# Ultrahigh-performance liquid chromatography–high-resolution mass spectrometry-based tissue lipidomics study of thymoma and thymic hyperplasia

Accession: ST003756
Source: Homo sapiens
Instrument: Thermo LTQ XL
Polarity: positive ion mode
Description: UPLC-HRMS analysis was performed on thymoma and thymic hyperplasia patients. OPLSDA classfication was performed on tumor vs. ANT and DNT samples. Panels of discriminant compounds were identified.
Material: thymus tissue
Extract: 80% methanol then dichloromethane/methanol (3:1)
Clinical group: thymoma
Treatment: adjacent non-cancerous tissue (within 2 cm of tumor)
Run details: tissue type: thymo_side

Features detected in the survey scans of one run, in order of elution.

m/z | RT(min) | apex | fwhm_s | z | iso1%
890.743 | 15.08 | 1.5e4 | 17 | 1 | 60
203.927 | 15.08 | 1.4e4 | 9 | - | -
827.675 | 15.08 | 1.3e4 | 7 | 2 | 115
816.781 | 15.08 | 1.2e4 | 8 | - | -
775.269 | 15.08 | 8.9e3 | 14 | 1 | 51
204.178 | 15.08 | 7.0e3 | 8 | - | -
937.747 | 15.08 | 5.0e3 | 6 | - | -
773.273 | 15.10 | 3.7e4 | 13 | - | -
667.669 | 15.10 | 2.4e4 | 6 | 1 | 47
780.669 | 15.10 | 2.0e4 | 10 | 1 | 59
630.616 | 15.10 | 1.4e4 | 15 | 1 | 50
273.493 | 15.10 | 1.0e4 | 25 | - | -
198.736 | 15.10 | 9.7e3 | 13 | - | -
631.616 | 15.10 | 6.4e3 | 15 | - | -
604.599 | 15.10 | 6.2e3 | 7 | - | -
917.720 | 15.10 | 5.3e3 | 13 | - | -
754.654 | 15.10 | 5.2e3 | 33 | - | -
693.685 | 15.11 | 6.6e4 | 11 | 1 | 39
634.648 | 15.11 | 4.4e4 | 7 | 1 | 45
924.783 | 15.11 | 3.0e4 | 12 | - | -
858.715 | 15.11 | 2.1e4 | 18 | - | -
682.595 | 15.11 | 1.8e4 | 7 | 1 | 42
710.627 | 15.11 | 1.8e4 | 7 | 1 | 49
815.627 | 15.11 | 1.7e4 | 7 | 1 | 59
736.643 | 15.11 | 1.6e4 | 7 | 1 | 32
926.799 | 15.11 | 1.6e4 | 8 | 1 | 64
196.852 | 15.11 | 1.5e4 | 19 | - | -
1044.876 | 15.11 | 6.0e3 | 11 | 1 | 57
927.724 | 15.11 | 5.9e3 | 12 | - | -
962.779 | 15.11 | 5.6e3 | 28 | - | -
240.268 | 15.11 | 5.5e3 | 4 | - | -
980.845 | 15.13 | 2.7e4 | 8 | 1 | 52
982.803 | 15.13 | 2.1e4 | 18 | 1 | 63
896.753 | 15.13 | 1.7e4 | 15 | 1 | 65
708.611 | 15.13 | 1.1e4 | 9 | 1 | 59
506.528 | 15.13 | 1.0e4 | 7 | - | -
198.732 | 15.13 | 8.8e3 | 12 | - | -
1006.860 | 15.13 | 7.3e3 | 10 | 1 | 49
1019.638 | 15.13 | 7.2e3 | 10 | - | -
828.691 | 15.13 | 6.3e3 | 8 | - | -
865.729 | 15.13 | 6.0e3 | 28 | - | -
978.829 | 15.14 | 2.4e4 | 12 | 1 | 50
808.701 | 15.14 | 2.1e4 | 9 | 1 | 50
805.810 | 15.14 | 2.0e4 | 8 | 1 | 52
828.643 | 15.14 | 1.6e4 | 7 | 1 | 44
101.420 | 15.14 | 1.3e4 | 10 | - | -
921.791 | 15.14 | 5.9e3 | 13 | - | -
104.534 | 15.14 | 5.2e3 | 6 | - | -
268.299 | 15.16 | 1.7e4 | 9 | - | -
549.570 | 15.16 | 1.2e4 | 10 | 1 | 42
925.787 | 15.16 | 1.2e4 | 12 | - | -
892.758 | 15.16 | 1.0e4 | 16 | 1 | 57
967.811 | 15.16 | 9.6e3 | 6 | 1 | 59
864.726 | 15.16 | 6.5e3 | 23 | - | -
838.708 | 15.16 | 6.1e3 | 9 | - | -
637.659 | 15.18 | 3.4e4 | 9 | 1 | 36
650.643 | 15.18 | 2.6e4 | 9 | 1 | 55
796.701 | 15.18 | 2.5e4 | 6 | 1 | 42
596.595 | 15.18 | 2.2e4 | 58 | - | -
918.772 | 15.18 | 2.1e4 | 11 | 1 | 64
945.791 | 15.18 | 1.1e4 | 14 | - | -
835.718 | 15.18 | 1.1e4 | 12 | - | -
852.647 | 15.18 | 9.5e3 | 6 | 1 | 67
902.769 | 15.18 | 8.9e3 | 7 | - | -
915.703 | 15.18 | 5.6e3 | 13 | 1 | 89
773.651 | 15.18 | 5.3e3 | 8 | - | -
194.060 | 15.18 | 5.0e3 | 103 | - | -
884.732 | 15.19 | 6.7e4 | 12 | 1 | 57
768.669 | 15.19 | 1.5e4 | 9 | 1 | 53
104.422 | 15.19 | 8.6e3 | 4 | - | -
101.196 | 15.19 | 7.9e3 | 5 | - | -
882.770 | 15.19 | 6.9e3 | 17 | - | -
854.742 | 15.19 | 5.0e3 | 9 | - | -
977.817 | 15.21 | 4.3e4 | 15 | - | -
934.287 | 15.21 | 2.3e4 | 6 | 1 | 73
104.310 | 15.21 | 2.0e4 | 6 | - | -
624.626 | 15.21 | 1.4e4 | 39 | - | -
1000.814 | 15.21 | 1.3e4 | 42 | - | -
103.645 | 15.23 | 5.7e4 | 4 | - | -
848.732 | 15.23 | 2.6e4 | 11 | - | -
944.787 | 15.23 | 1.5e4 | 14 | - | -
964.794 | 15.23 | 1.4e4 | 6 | - | -
597.599 | 15.23 | 9.6e3 | 12 | - | -
902.779 | 15.23 | 7.5e3 | 9 | - | -
883.776 | 15.23 | 7.2e3 | 6 | - | -
1010.856 | 15.23 | 5.6e3 | 9 | - | -
834.678 | 15.23 | 5.5e3 | 4 | - | -
643.632 | 15.23 | 5.0e3 | 14 | - | -
620.631 | 15.24 | 2.4e4 | 7 | 1 | 41
665.689 | 15.24 | 6.9e3 | 6 | 1 | 63
760.642 | 15.24 | 6.5e3 | 25 | - | -
934.759 | 15.26 | 6.1e3 | 12 | - | -
818.718 | 15.29 | 3.0e4 | 7 | 1 | 35
874.652 | 15.29 | 1.5e4 | 15 | 1 | 53
852.726 | 15.29 | 8.4e3 | 8 | - | -
926.690 | 15.29 | 7.2e3 | 11 | - | -
172.133 | 15.29 | 6.3e3 | 41 | - | -
824.695 | 15.29 | 5.8e3 | 6 | - | -
932.870 | 15.29 | 5.4e3 | 12 | - | -
304.299 | 15.29 | 5.3e3 | 25 | - | -
964.813 | 15.31 | 2.9e4 | 9 | 1 | 79
874.748 | 15.31 | 2.0e4 | 16 | 1 | 57
936.761 | 15.31 | 1.6e4 | 20 | - | -
820.700 | 15.31 | 1.5e4 | 15 | - | -
932.837 | 15.31 | 1.2e4 | 11 | - | -
932.740 | 15.31 | 1.2e4 | 7 | - | -
849.735 | 15.31 | 1.1e4 | 14 | 1 | 31
904.803 | 15.31 | 9.1e3 | 11 | 1 | 65
971.784 | 15.31 | 7.6e3 | 11 | - | -
926.777 | 15.31 | 7.0e3 | 18 | - | -
892.785 | 15.31 | 7.0e3 | 11 | - | -
932.854 | 15.31 | 6.6e3 | 12 | - | -
429.180 | 15.31 | 5.4e3 | 8 | - | -
958.853 | 15.31 | 5.1e3 | 11 | - | -
830.700 | 15.32 | 4.8e4 | 9 | 1 | 49
901.768 | 15.32 | 1.1e4 | 15 | - | -
854.723 | 15.32 | 8.8e3 | 4 | - | -
883.697 | 15.32 | 6.9e3 | 10 | - | -
864.749 | 15.32 | 5.8e3 | 10 | - | -
100.754 | 15.34 | 6.6e4 | 11 | - | -
100.642 | 15.34 | 6.3e4 | 11 | - | -
103.869 | 15.34 | 6.0e4 | 12 | - | -
106.536 | 15.34 | 5.2e4 | 16 | 3 | 24
103.533 | 15.34 | 4.5e4 | 10 | - | -
909.714 | 15.34 | 4.3e4 | 14 | 1 | 50
856.715 | 15.34 | 4.3e4 | 8 | 1 | 51
106.647 | 15.34 | 3.1e4 | 15 | - | -
813.682 | 15.34 | 1.6e4 | 15 | - | -
196.848 | 15.34 | 1.4e4 | 9 | - | -
846.716 | 15.34 | 1.2e4 | 16 | - | -
925.687 | 15.34 | 1.0e4 | 17 | - | -
934.768 | 15.34 | 8.1e3 | 8 | - | -
883.701 | 15.34 | 7.6e3 | 6 | - | -
126.054 | 15.34 | 6.7e3 | 15 | - | -
100.307 | 15.34 | 6.4e3 | 4 | - | -
696.611 | 15.34 | 6.1e3 | 9 | - | -
636.627 | 15.36 | 3.8e4 | 7 | 1 | 47
935.728 | 15.36 | 2.2e4 | 16 | 1 | 65
911.732 | 15.36 | 1.8e4 | 5 | 1 | 48
106.312 | 15.36 | 9.4e3 | 5 | - | -
951.702 | 15.36 | 7.7e3 | 13 | - | -
916.825 | 15.36 | 7.1e3 | 12 | - | -
429.173 | 15.36 | 5.5e3 | 18 | - | -
934.858 | 15.36 | 5.0e3 | 8 | - | -
101.644 | 15.37 | 6.3e4 | 4 | - | -
1018.860 | 15.37 | 2.3e4 | 13 | - | -
880.715 | 15.37 | 2.1e4 | 8 | 1 | 52
990.829 | 15.37 | 2.0e4 | 11 | 1 | 72
932.825 | 15.37 | 1.2e4 | 10 | 1 | 56
853.724 | 15.37 | 1.2e4 | 16 | 1 | 73
715.584 | 15.37 | 1.1e4 | 22 | - | -
963.825 | 15.37 | 1.1e4 | 8 | - | -
198.735 | 15.37 | 9.4e3 | 27 | - | -
106.759 | 15.39 | 2.8e4 | 11 | - | -
804.682 | 15.39 | 1.9e4 | 9 | 1 | 46
937.747 | 15.39 | 9.1e3 | 14 | - | -
938.746 | 15.39 | 8.9e3 | 9 | - | -
931.752 | 15.39 | 5.2e3 | 17 | - | -
911.718 | 15.41 | 5.6e3 | 6 | - | -
958.840 | 15.41 | 5.4e3 | 10 | 1 | 75
732.830 | 15.41 | 4.9e3 | 10 | - | -
642.601 | 15.42 | 6.9e4 | 9 | 1 | 34
869.721 | 15.42 | 5.0e4 | 8 | 1 | 34
920.754 | 15.42 | 1.9e4 | 9 | 1 | 57
834.716 | 15.42 | 1.9e4 | 17 | - | -
866.742 | 15.42 | 1.4e4 | 6 | 1 | 43
196.853 | 15.42 | 1.3e4 | 6 | - | -
965.798 | 15.42 | 1.3e4 | 8 | - | -
894.776 | 15.42 | 1.2e4 | 6 | 1 | 49
920.789 | 15.42 | 1.1e4 | 15 | 1 | 80
919.801 | 15.42 | 1.0e4 | 10 | - | -
960.850 | 15.42 | 6.9e3 | 10 | - | -
794.927 | 15.42 | 6.7e3 | 60 | - | -
198.737 | 15.42 | 6.5e3 | 6 | - | -
816.645 | 15.42 | 6.3e3 | 5 | - | -
952.705 | 15.42 | 5.6e3 | 16 | - | -
662.643 | 15.42 | 5.4e3 | 10 | - | -
384.934 | 15.42 | 5.1e3 | 74 | - | -
631.447 | 15.42 | 5.0e3 | 8 | - | -
984.819 | 15.44 | 3.2e4 | 28 | 1 | 69
895.737 | 15.44 | 2.3e4 | 7 | - | -
892.759 | 15.44 | 1.0e4 | 9 | 1 | 67
937.766 | 15.44 | 5.6e3 | 14 | - | -
647.556 | 15.44 | 5.0e3 | 9 | - | -
893.719 | 15.45 | 1.4e4 | 14 | - | -
853.728 | 15.45 | 1.2e4 | 8 | - | -
919.735 | 15.45 | 1.2e4 | 15 | - | -
945.816 | 15.45 | 9.5e3 | 12 | - | -
670.632 | 15.45 | 8.9e3 | 14 | 1 | 60
943.789 | 15.45 | 6.5e3 | 6 | - | -
915.754 | 15.45 | 5.8e3 | 6 | - | -
927.783 | 15.45 | 5.3e3 | 30 | - | -
695.537 | 15.45 | 5.3e3 | 8 | - | -
101.755 | 15.47 | 5.6e4 | 14 | - | -
104.758 | 15.47 | 2.5e4 | 13 | - | -
104.870 | 15.47 | 7.8e3 | 10 | - | -
843.704 | 15.47 | 7.7e3 | 11 | - | -
1046.893 | 15.47 | 5.2e3 | 33 | - | -
944.785 | 15.49 | 7.4e3 | 23 | - | -
602.584 | 15.49 | 6.3e3 | 27 | - | -
